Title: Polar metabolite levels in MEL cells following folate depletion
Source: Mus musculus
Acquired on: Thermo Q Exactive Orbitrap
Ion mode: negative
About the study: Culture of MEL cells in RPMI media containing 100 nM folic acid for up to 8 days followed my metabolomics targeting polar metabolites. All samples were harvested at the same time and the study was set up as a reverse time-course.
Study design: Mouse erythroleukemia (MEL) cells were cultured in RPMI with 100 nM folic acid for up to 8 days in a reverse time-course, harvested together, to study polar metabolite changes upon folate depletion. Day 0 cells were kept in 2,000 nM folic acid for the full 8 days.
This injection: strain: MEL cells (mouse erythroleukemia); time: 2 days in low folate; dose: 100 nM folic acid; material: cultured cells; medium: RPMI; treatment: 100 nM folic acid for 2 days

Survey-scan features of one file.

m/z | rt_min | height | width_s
279.125 | 4.44 | 3.8e4 | 143
254.698 | 4.44 | 3.5e4 | 12
106.041 | 4.46 | 4.9e5 | 6
160.062 | 4.46 | 4.5e5 | 35
370.870 | 4.46 | 4.4e5 | 9
132.057 | 4.46 | 4.4e5 | 6
310.903 | 4.46 | 4.2e5 | 9
154.948 | 4.46 | 3.2e5 | 6
107.037 | 4.46 | 3.0e5 | 6
194.941 | 4.46 | 2.6e5 | 9
136.020 | 4.46 | 2.5e5 | 26
292.892 | 4.46 | 2.5e5 | 9
296.101 | 4.46 | 2.4e5 | 22
163.063 | 4.46 | 2.3e5 | 6
148.052 | 4.46 | 1.7e5 | 7
173.958 | 4.46 | 1.7e5 | 6
233.925 | 4.46 | 1.6e5 | 10
121.052 | 4.46 | 1.6e5 | 6
157.052 | 4.46 | 1.6e5 | 6
217.120 | 4.46 | 1.5e5 | 39
244.085 | 4.46 | 1.4e5 | 35
174.955 | 4.46 | 1.2e5 | 9
136.052 | 4.46 | 1.1e5 | 6
130.041 | 4.46 | 1.0e5 | 7
118.041 | 4.46 | 9.6e4 | 6
144.103 | 4.46 | 9.5e4 | 23
150.068 | 4.46 | 8.1e4 | 15
219.015 | 4.46 | 7.4e4 | 135
202.074 | 4.46 | 6.8e4 | 13
258.147 | 4.46 | 6.7e4 | 35
189.078 | 4.46 | 6.3e4 | 15
98.967 | 4.46 | 6.3e4 | 255
172.063 | 4.46 | 6.1e4 | 12
306.030 | 4.46 | 5.9e4 | 29
337.207 | 4.46 | 5.8e4 | 179
265.063 | 4.46 | 5.5e4 | 39
244.131 | 4.46 | 4.8e4 | 62
738.513 | 4.46 | 4.7e4 | 9
262.068 | 4.46 | 4.5e4 | 32
105.046 | 4.46 | 4.5e4 | 29
215.093 | 4.46 | 4.3e4 | 16
200.003 | 4.46 | 3.9e4 | 19
303.201 | 4.46 | 3.9e4 | 128
135.971 | 4.49 | 4.3e5 | 319
221.094 | 4.49 | 7.6e4 | 20
82.041 | 4.49 | 4.5e4 | 36
486.134 | 4.49 | 4.0e4 | 28
112.988 | 4.49 | 3.9e4 | 73
275.168 | 4.49 | 3.5e4 | 36
215.130 | 4.49 | 3.2e4 | 15
277.018 | 4.51 | 5.1e5 | 10
112.041 | 4.51 | 6.5e4 | 156
92.975 | 4.51 | 5.9e4 | 19
225.150 | 4.51 | 4.6e4 | 163
200.174 | 4.51 | 3.5e4 | 101
299.260 | 4.54 | 4.8e4 | 195
311.297 | 4.54 | 4.4e4 | 130
455.161 | 4.54 | 3.8e4 | 17
103.999 | 4.56 | 2.9e5 | 216
168.053 | 4.56 | 9.5e4 | 16
88.012 | 4.56 | 7.8e4 | 28
146.083 | 4.56 | 5.2e4 | 49
223.135 | 4.56 | 3.9e4 | 170
191.029 | 4.56 | 3.4e4 | 10
96.978 | 4.59 | 5.0e5 | 30
134.048 | 4.59 | 3.2e5 | 29
164.058 | 4.59 | 1.1e5 | 17
279.086 | 4.59 | 7.8e4 | 26
214.833 | 4.59 | 3.9e4 | 20
501.182 | 4.59 | 3.2e4 | 19
185.013 | 4.59 | 3.2e4 | 7
222.034 | 4.61 | 9.9e4 | 27
299.150 | 4.61 | 3.4e4 | 38
255.124 | 4.61 | 3.1e4 | 19
515.197 | 4.63 | 4.3e4 | 23
766.532 | 4.63 | 4.1e4 | 26
99.045 | 4.63 | 3.6e4 | 30
288.930 | 4.66 | 1.3e5 | 23
152.981 | 4.66 | 9.8e4 | 32
186.041 | 4.66 | 4.8e4 | 16
126.056 | 4.66 | 3.8e4 | 10
358.066 | 4.66 | 3.4e4 | 7
109.041 | 4.68 | 6.1e5 | 6
71.014 | 4.68 | 5.7e5 | 30
163.063 | 4.68 | 5.7e5 | 6
148.052 | 4.68 | 4.1e5 | 7
171.068 | 4.68 | 3.7e5 | 6
136.052 | 4.68 | 3.4e5 | 10
149.046 | 4.68 | 3.0e5 | 30
157.052 | 4.68 | 2.8e5 | 6
159.068 | 4.68 | 2.5e5 | 7
175.063 | 4.68 | 2.5e5 | 6
131.036 | 4.68 | 2.3e5 | 6
134.036 | 4.68 | 2.2e5 | 9
154.948 | 4.68 | 2.2e5 | 6
82.041 | 4.68 | 2.1e5 | 10
133.052 | 4.68 | 2.1e5 | 9
194.940 | 4.68 | 2.1e5 | 6
173.958 | 4.68 | 2.0e5 | 6
173.083 | 4.68 | 2.0e5 | 6
